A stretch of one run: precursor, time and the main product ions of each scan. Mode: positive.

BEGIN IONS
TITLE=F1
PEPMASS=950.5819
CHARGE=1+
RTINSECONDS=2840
349.1089 4
593.2229 6
689.4465 10
690.5514 100
691.6306 9
756.7452 5
932.6694 10
END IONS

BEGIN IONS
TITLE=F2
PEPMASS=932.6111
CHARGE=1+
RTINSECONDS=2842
287.0305 100
609.4951 12
627.6616 24
631.3892 12
873.9042 17
887.7300 12
903.5023 13
913.8339 31
914.7767 58
915.5090 12
END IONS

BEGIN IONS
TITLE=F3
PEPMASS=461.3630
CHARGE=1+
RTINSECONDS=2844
141.1546 52
149.0344 10
155.1218 42
289.0438 100
303.0894 93
307.1728 16
321.1927 10
415.4290 6
443.3222 12
END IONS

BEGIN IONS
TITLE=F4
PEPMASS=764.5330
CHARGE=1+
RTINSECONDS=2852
184.0877 15
509.6898 5
579.5743 16
629.7559 5
666.4713 100
END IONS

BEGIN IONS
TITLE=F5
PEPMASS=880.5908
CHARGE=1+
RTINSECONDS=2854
184.0039 17
556.6088 13
762.9421 25
782.6945 13
793.5431 100
820.6046 24
821.6926 61
833.6420 17
836.5472 22
862.8151 45
END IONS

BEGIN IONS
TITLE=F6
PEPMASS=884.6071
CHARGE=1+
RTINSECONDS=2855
184.0732 21
722.5533 16
723.5585 3
884.6074 100
END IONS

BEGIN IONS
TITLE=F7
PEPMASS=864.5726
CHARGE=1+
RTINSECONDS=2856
184.1274 79
552.9631 36
604.4820 26
609.7424 22
679.7234 30
737.2339 23
779.6184 19
805.6525 21
846.6794 100
864.5773 91
END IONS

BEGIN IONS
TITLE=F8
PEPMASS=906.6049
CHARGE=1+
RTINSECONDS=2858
286.9789 32
341.0583 26
355.1216 45
429.1813 58
605.3792 28
625.7287 28
847.7025 67
848.7206 47
888.6013 100
889.4755 39
END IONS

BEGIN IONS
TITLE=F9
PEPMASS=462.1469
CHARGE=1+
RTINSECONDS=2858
139.8394 5
148.0312 6
149.0448 31
150.0443 9
226.0419 8
341.0176 21
342.0181 63
359.0276 34
360.0287 100
430.0908 16
END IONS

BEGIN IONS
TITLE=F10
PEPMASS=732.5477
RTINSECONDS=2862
183.9924 100
185.0038 29
186.1060 15
312.3243 4
635.5198 4
714.7858 4
715.6825 5
END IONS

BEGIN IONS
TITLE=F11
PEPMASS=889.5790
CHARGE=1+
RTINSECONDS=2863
184.0421 11
283.0638 21
627.6516 25
628.8011 25
629.6926 100
647.6257 19
704.7682 19
791.5969 18
831.7166 21
871.6406 49
END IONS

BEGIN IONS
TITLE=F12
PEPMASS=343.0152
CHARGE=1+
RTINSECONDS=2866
315.3466 4
324.3783 5
326.0218 8
326.9794 100
328.0219 19
END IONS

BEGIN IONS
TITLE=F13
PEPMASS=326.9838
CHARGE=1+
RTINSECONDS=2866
98.9842 1
310.9632 1
311.9610 1
326.9847 100
END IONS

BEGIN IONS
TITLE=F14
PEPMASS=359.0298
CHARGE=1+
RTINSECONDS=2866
138.0971 95
151.1188 48
213.1623 58
219.2040 41
229.1664 61
245.0805 47
261.1283 69
263.2117 43
313.3152 78
341.1346 100
END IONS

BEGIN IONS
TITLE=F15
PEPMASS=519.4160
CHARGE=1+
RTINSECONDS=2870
282.2772 20
284.1250 34
285.2341 32
458.1893 20
479.1185 30
487.4831 34
500.5948 48
502.1626 100
503.0854 22
511.2411 52
END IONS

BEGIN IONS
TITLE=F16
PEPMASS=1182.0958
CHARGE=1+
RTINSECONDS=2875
426.3514 57
560.9359 46
673.1899 56
683.6433 48
701.1281 100
1027.7966 35
1139.6912 49
1146.2283 44
1165.3910 96
1175.3473 46
END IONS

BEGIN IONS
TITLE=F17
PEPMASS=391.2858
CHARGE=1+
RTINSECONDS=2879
148.9218 64
167.0370 12
261.2229 15
279.0790 100
END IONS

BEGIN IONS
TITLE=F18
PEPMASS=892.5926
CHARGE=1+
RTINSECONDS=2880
183.9054 65
707.8514 54
709.5293 100
729.7980 58
763.0181 48
791.7676 72
832.5842 83
836.6521 55
849.7759 53
875.2874 51
END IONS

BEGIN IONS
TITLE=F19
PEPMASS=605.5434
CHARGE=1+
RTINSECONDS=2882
247.2686 10
265.2376 28
266.1756 24
267.2614 10
313.2820 16
314.2567 28
315.2448 15
341.3056 53
342.2942 100
343.3000 58
END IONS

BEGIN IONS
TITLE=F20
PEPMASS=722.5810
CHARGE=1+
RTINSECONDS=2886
184.0513 20
185.0145 5
467.3513 3
520.7419 2
599.8358 2
661.6462 5
663.6395 2
704.5629 3
705.5964 7
722.5725 100
END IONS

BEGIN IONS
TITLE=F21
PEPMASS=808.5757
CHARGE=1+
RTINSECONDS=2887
183.9921 100
184.9936 18
186.0386 6
207.0072 5
537.4594 6
620.8118 7
621.5607 14
650.4392 23
666.4535 20
749.6218 11
END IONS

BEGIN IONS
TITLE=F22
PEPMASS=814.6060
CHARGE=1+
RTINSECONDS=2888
184.0987 97
269.2332 41
574.4378 13
576.3473 14
628.6252 35
629.6609 100
671.7812 17
716.5320 40
796.6395 31
797.6216 13
END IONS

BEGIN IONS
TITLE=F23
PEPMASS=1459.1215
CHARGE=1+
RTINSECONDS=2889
703.6337 51
756.5499 79
770.6600 10
939.5959 100
END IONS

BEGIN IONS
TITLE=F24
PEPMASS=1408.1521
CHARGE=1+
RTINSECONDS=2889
703.6927 77
704.6534 100
705.6240 37
718.7051 5
886.7151 41
887.6993 76
888.6594 33
END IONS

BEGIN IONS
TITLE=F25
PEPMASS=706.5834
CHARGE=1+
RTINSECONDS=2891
184.0732 100
185.0768 34
186.0775 28
END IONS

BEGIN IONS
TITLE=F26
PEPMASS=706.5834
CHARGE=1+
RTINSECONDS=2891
184.0186 100
185.0895 38
186.0156 34
688.6531 22
END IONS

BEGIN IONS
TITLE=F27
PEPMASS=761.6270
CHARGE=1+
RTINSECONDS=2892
183.9964 100
185.0153 19
523.3690 5
576.5793 23
663.5604 20
703.6165 70
743.6031 9
END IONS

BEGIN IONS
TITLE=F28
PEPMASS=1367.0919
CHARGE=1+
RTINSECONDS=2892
664.5923 100
678.5977 9
703.6201 59
847.6311 85
886.6576 5
END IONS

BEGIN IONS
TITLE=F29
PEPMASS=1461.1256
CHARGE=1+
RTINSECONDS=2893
703.5670 42
704.5864 47
705.6459 11
756.5878 49
757.5541 73
758.5717 24
771.6357 8
939.5929 62
940.6155 100
941.6417 31
END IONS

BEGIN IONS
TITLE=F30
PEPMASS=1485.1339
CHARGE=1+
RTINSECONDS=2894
703.6057 53
704.5890 7
780.5671 8
781.7573 14
782.6196 77
796.6687 9
963.6509 8
964.6990 15
965.6678 100
END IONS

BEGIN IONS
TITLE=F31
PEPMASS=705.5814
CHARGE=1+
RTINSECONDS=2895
184.0730 100
185.0767 26
186.0774 12
END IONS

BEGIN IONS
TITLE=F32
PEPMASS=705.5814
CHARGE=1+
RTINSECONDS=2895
183.9813 100
184.9952 30
185.9816 13
687.5696 17
END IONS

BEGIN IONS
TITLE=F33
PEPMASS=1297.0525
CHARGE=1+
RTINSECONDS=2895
104.1071 32
124.9999 4
184.0731 100
594.4849 26
END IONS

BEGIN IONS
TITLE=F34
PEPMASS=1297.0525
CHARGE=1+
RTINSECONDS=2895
576.5250 11
594.5089 97
595.3225 6
608.6718 13
685.7061 5
703.6508 100
717.7952 5
777.6405 80
806.8087 25
868.5540 5
END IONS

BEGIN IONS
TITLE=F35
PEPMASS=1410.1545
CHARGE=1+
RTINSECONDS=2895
124.9999 5
184.0731 100
185.0768 21
186.0776 11
END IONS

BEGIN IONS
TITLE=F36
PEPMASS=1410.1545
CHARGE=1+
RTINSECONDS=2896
703.6280 26
704.6448 70
705.6423 100
706.6792 66
707.6534 22
886.7192 9
887.7300 33
888.7096 58
889.7317 70
890.7064 34
END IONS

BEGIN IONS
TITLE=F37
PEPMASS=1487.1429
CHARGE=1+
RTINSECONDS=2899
703.6105 40
704.5981 40
705.6754 10
782.6132 51
783.5995 71
784.6755 21
797.6143 9
965.6488 57
966.6698 100
967.6545 31
END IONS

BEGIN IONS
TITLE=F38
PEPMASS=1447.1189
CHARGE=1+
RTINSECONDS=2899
664.7166 6
703.6792 59
744.5680 85
756.7350 6
758.6514 11
927.6221 100
END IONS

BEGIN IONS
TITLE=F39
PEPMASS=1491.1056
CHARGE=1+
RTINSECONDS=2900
703.6471 45
704.7416 36
785.9560 13
786.7554 45
787.6942 64
788.6836 100
969.7551 61
970.7214 83
971.6925 70
972.7177 15
END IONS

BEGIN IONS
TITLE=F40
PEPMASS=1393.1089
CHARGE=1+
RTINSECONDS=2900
689.6031 4
690.6321 100
703.6035 53
704.6187 14
717.6064 5
871.6975 4
872.8464 9
873.7402 71
END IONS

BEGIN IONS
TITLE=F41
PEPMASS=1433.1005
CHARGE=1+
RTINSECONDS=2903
703.6042 59
704.6068 36
717.6888 5
730.5950 76
731.5560 42
744.6707 8
745.7043 5
913.6212 100
914.6221 63
END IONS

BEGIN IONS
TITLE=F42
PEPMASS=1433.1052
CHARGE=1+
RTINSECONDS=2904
703.6443 54
730.5297 78
744.6077 8
913.6368 100
1081.4783 5
END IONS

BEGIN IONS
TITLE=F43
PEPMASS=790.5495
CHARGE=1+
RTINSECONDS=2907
184.0681 16
603.7203 5
604.8771 23
605.5656 100
692.5465 50
731.5308 6
772.7670 4
773.6320 5
END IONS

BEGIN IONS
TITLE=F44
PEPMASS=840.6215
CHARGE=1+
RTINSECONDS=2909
184.0649 29
270.2924 10
457.1895 9
655.7781 100
775.8031 10
780.6488 31
781.5029 28
783.8962 11
822.9342 71
823.7417 11
END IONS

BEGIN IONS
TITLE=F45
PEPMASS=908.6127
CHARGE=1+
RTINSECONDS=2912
331.0096 30
387.9791 18
389.0531 65
389.8715 45
707.5374 10
766.6851 10
822.9021 17
849.5991 86
850.5431 100
864.8176 10
END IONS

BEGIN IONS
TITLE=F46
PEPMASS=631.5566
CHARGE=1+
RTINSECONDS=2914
268.2817 12
272.2379 12
290.2745 14
339.2838 46
340.3109 100
341.3160 63
345.2798 20
346.3452 69
347.2739 38
557.6346 17
END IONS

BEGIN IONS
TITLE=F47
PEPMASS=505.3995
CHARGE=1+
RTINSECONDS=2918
175.0278 89
266.2804 93
357.8585 49
370.9074 100
461.4230 85
END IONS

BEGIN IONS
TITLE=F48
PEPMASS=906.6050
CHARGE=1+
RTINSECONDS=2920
286.2432 13
355.2153 29
430.2698 19
466.2182 14
503.2610 11
574.3445 13
847.6180 31
848.6241 100
874.1616 13
888.8726 9
END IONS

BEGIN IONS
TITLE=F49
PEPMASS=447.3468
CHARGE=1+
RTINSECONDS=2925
141.1195 58
149.0450 5
289.0767 100
307.1625 33
431.1312 21
END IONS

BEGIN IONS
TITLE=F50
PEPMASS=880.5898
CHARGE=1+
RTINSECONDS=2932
275.2484 12
437.1283 15
456.2326 22
625.2415 12
793.6121 35
820.5980 19
839.3571 33
862.8633 100
END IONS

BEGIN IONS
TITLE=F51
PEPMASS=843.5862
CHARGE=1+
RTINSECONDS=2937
184.1032 33
502.6624 32
520.5493 77
661.5012 100
675.7705 36
741.7365 26
746.6532 26
757.5525 28
783.6422 32
785.4834 27
END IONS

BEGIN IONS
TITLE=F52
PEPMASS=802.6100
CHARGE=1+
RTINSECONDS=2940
184.0522 100
261.2601 20
536.3627 36
636.8114 22
745.8912 29
757.6000 22
760.7684 26
777.3894 40
784.3829 29
795.3414 24
END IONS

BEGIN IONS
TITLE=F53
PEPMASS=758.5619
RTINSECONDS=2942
184.0570 100
185.0342 23
186.1207 11
END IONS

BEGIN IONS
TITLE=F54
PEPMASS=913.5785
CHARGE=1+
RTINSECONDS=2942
184.0732 51
283.0188 100
284.0224 30
285.0224 14
295.2416 7
313.2527 13
341.3049 23
369.2775 14
631.5566 15
653.5456 15
END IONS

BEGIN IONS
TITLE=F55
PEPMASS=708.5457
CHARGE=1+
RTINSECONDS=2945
184.0732 100
185.0769 25
186.0775 11
END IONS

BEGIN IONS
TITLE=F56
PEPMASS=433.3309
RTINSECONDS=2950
98.9842 100
149.0231 7
208.9529 17
210.9497 24
END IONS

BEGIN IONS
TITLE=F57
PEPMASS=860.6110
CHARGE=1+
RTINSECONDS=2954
120.9660 4
184.0730 100
185.0766 17
186.0770 5
207.9975 18
262.0517 5
653.5438 5
675.5274 4
END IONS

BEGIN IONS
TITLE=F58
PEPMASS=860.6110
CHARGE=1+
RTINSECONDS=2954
184.0619 29
208.0173 18
283.0432 19
653.6413 43
675.5529 100
719.5360 12
759.7545 14
762.6591 35
773.7888 43
801.7083 21
END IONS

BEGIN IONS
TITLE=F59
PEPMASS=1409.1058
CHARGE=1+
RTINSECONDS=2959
703.6208 56
706.5401 73
717.6625 5
720.6094 7
889.6143 100
END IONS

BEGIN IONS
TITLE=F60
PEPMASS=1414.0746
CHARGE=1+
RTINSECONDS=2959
706.6049 82
707.5736 100
708.5724 26
720.5950 12
721.5780 15
722.6663 4
889.6123 4
890.6415 7
END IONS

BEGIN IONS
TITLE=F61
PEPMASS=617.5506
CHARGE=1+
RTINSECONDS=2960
175.1214 34
265.1877 35
277.2387 78
279.2798 23
315.3675 26
327.2296 24
333.2279 100
361.3933 34
543.6620 22
599.5980 23
END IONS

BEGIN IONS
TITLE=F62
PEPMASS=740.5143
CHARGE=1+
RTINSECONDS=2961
183.9952 54
303.3487 5
403.2650 8
421.2990 7
599.5234 100
600.6116 11
605.6850 16
682.5089 16
END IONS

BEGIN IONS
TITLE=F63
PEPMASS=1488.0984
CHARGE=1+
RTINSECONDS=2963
706.5784 88
720.5984 12
782.6493 100
796.6805 12
889.7428 5
965.6998 6
END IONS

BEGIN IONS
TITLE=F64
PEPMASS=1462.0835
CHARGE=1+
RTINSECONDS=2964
706.5411 85
720.5726 14
756.5817 100
757.5150 6
770.5919 12
889.6257 5
939.7634 6
1403.0685 5
END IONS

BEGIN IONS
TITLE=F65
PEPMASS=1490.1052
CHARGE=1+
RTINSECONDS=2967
706.5936 70
707.5729 73
708.5854 17
720.6134 11
721.6183 10
782.6527 75
783.6263 100
784.5792 25
796.6439 11
797.7072 15
END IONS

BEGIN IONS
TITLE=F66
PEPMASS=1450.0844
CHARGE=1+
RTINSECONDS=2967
706.5161 84
720.6592 15
744.5552 100
745.6689 7
758.5638 15
889.5547 4
927.5768 9
END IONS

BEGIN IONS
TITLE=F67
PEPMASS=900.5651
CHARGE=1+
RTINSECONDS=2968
184.0482 28
282.9785 100
283.9806 16
314.0211 13
618.7087 32
639.7520 20
640.5754 94
715.6818 36
882.0153 17
882.8827 52
END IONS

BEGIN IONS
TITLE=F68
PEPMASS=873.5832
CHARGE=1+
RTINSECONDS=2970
283.0374 51
284.1007 17
427.4677 13
590.7476 13
591.7752 28
613.6261 100
780.6538 10
786.4321 10
815.6587 14
855.3977 19
END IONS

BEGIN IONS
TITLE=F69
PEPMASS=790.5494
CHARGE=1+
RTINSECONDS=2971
109.0761 6
184.0732 100
207.0527 89
208.0566 12
END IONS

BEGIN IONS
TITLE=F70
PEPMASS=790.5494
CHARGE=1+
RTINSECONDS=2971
184.0234 88
207.0111 96
208.0209 22
550.3734 15
583.5922 20
584.6132 100
605.6855 36
649.6428 22
692.5035 20
772.6960 34
END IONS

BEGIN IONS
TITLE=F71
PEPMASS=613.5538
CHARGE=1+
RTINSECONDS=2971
171.1803 7
173.1541 8
175.1642 10
203.2376 32
269.2205 100
271.1194 16
287.2998 21
309.3464 17
343.3302 10
381.3491 14
END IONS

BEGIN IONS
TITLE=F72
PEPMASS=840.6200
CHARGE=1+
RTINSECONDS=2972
183.9524 100
207.0341 19
634.5874 13
653.5291 13
655.0231 10
655.6461 56
742.6841 8
781.6085 51
822.6827 35
825.1980 7
END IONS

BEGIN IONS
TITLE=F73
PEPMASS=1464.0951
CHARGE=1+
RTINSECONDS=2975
706.5922 85
707.5853 80
708.5510 20
720.5150 11
721.6062 14
756.5972 73
757.6193 100
758.6113 42
770.6921 9
771.6406 18
END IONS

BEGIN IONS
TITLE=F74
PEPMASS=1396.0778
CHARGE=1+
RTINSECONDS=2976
688.5682 5
689.6745 8
690.5906 100
704.5881 11
706.5583 68
707.5677 8
720.5579 14
873.6925 4
889.6268 11
1337.1160 4
END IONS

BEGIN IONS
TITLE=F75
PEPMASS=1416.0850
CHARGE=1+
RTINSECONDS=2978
124.9999 8
184.0732 100
185.0769 23
186.0776 12
END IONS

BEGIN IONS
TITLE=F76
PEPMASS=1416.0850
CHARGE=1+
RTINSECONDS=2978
706.5765 27
707.6410 98
708.6166 100
709.6424 70
710.6710 26
721.6694 13
722.6167 16
723.6735 14
892.7511 7
1357.1842 8
END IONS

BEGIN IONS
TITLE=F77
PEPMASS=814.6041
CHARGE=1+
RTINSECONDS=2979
184.0485 100
428.1764 9
469.5692 11
503.2003 9
629.8651 11
687.1108 10
716.4847 61
729.6638 16
755.7184 9
796.6984 46
END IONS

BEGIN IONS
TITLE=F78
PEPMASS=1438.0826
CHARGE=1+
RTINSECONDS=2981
706.5837 92
707.5656 9
720.6443 14
730.6152 7
731.8241 10
732.6024 100
746.6473 13
889.6174 6
915.6392 5
1379.1403 5
END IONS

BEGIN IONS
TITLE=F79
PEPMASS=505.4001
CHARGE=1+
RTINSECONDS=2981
283.0789 83
291.2116 34
310.0639 93
466.9524 100
END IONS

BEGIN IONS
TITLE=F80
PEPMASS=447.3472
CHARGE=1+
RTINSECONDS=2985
85.1075 11
99.1349 9
141.1326 57
288.1526 7
289.1440 100
307.1266 27
429.4629 7
END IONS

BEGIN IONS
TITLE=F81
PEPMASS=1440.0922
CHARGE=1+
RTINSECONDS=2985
706.6222 77
707.5865 88
708.5736 23
720.5994 12
721.6041 13
732.5874 83
733.5948 100
734.5530 31
746.6187 11
747.5885 14
END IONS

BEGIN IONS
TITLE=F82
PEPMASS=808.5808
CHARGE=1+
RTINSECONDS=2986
184.0085 100
184.9880 10
186.0994 9
472.4568 6
625.5838 7
628.6649 32
646.6428 13
711.5059 5
748.9586 8
752.4335 5
END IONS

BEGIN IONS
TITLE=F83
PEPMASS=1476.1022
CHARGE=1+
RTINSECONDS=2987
706.6104 77
720.5973 10
732.5913 16
744.6136 19
770.6270 100
784.6560 14
889.6946 5
953.7727 7
1417.1599 6
END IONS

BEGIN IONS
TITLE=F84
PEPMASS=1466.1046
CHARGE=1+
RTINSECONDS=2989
732.6783 87
733.6146 100
734.6011 22
746.6184 13
747.6367 15
915.7101 5
916.7112 7
1406.0892 5
END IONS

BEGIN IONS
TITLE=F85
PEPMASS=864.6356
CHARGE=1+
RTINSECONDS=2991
522.5533 5
540.6151 100
679.7087 7
702.6194 18
763.6637 4
766.7476 4
805.6006 11
846.7561 22
END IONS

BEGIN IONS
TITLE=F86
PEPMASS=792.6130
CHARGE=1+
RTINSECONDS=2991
184.0711 11
607.6174 4
609.5112 16
733.5059 100
END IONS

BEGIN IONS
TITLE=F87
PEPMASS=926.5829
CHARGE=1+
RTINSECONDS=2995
283.1914 100
311.8391 27
584.7593 42
602.9362 45
644.5699 37
666.5583 99
723.6173 28
732.6464 93
764.5284 82
908.6674 59
END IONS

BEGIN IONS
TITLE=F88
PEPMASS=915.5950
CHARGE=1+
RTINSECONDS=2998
104.1070 8
184.0730 100
297.2581 8
315.2675 9
341.3034 17
371.2940 20
655.5673 9
732.5452 6
END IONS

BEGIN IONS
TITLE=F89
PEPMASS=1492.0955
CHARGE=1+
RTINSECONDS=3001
732.5952 100
733.5316 24
734.6809 9
746.5865 12
758.6628 23
759.7278 23
760.7036 90
773.6713 10
915.6791 9
943.7694 9
END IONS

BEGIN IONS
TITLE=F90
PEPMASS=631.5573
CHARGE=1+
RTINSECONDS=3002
271.2881 4
272.2463 7
341.2760 54
342.2896 100
343.2759 63
346.3731 4
END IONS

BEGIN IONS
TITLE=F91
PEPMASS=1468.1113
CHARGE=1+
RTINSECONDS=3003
732.5564 27
733.5858 79
734.5923 100
735.5632 71
736.6329 26
747.6966 11
748.6085 14
749.5634 10
917.5175 6
1409.1760 6
END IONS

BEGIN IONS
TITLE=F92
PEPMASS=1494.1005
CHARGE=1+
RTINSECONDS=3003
732.5840 90
733.6263 64
734.6760 30
746.6406 17
747.7148 8
760.6193 62
761.6931 100
762.5552 26
774.8370 14
775.7429 19
END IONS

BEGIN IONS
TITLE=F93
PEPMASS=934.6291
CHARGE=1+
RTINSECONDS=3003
286.9227 26
334.2862 18
629.6729 100
674.7045 19
723.6465 25
875.6693 16
877.3805 17
915.7809 26
916.7920 63
917.6541 28
END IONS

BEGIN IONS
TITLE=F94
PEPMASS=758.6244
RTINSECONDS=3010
184.0452 100
185.0196 11
575.6936 5
638.6328 5
682.5288 4
697.5748 5
698.6410 7
699.4686 17
740.7009 6
743.3943 4
END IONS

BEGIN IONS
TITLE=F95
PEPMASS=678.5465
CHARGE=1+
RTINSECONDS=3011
183.9801 100
554.5267 4
END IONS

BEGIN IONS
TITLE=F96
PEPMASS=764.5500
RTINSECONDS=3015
184.0099 100
524.3603 12
623.6904 15
666.5343 12
END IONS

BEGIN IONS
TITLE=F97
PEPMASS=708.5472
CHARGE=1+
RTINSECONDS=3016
184.0732 100
185.0768 30
186.0776 16
END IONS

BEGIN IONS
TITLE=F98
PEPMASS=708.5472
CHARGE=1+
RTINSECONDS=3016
183.9883 100
185.0046 34
186.1104 11
END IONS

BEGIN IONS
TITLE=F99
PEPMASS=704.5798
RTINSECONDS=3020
184.0052 100
185.0834 10
385.0490 5
686.4955 5
END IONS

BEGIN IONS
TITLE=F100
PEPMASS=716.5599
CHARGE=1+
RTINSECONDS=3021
184.0198 100
251.2570 5
271.1849 5
377.1899 8
488.3651 7
533.7113 7
699.8044 7
END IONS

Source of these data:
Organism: Homo sapiens
Acquired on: LTQ Orbitrap Velos
Sample: treatment: mock infection; strain: Calu-3; time: 36 h; material: cultured lung cells, lipid extract; extract: MPLEx chloroform/methanol, organic phase (lipids); method: lipidomics LC-MS/MS, positive mode, C18 column, LTQ Orbitrap Velos
Title: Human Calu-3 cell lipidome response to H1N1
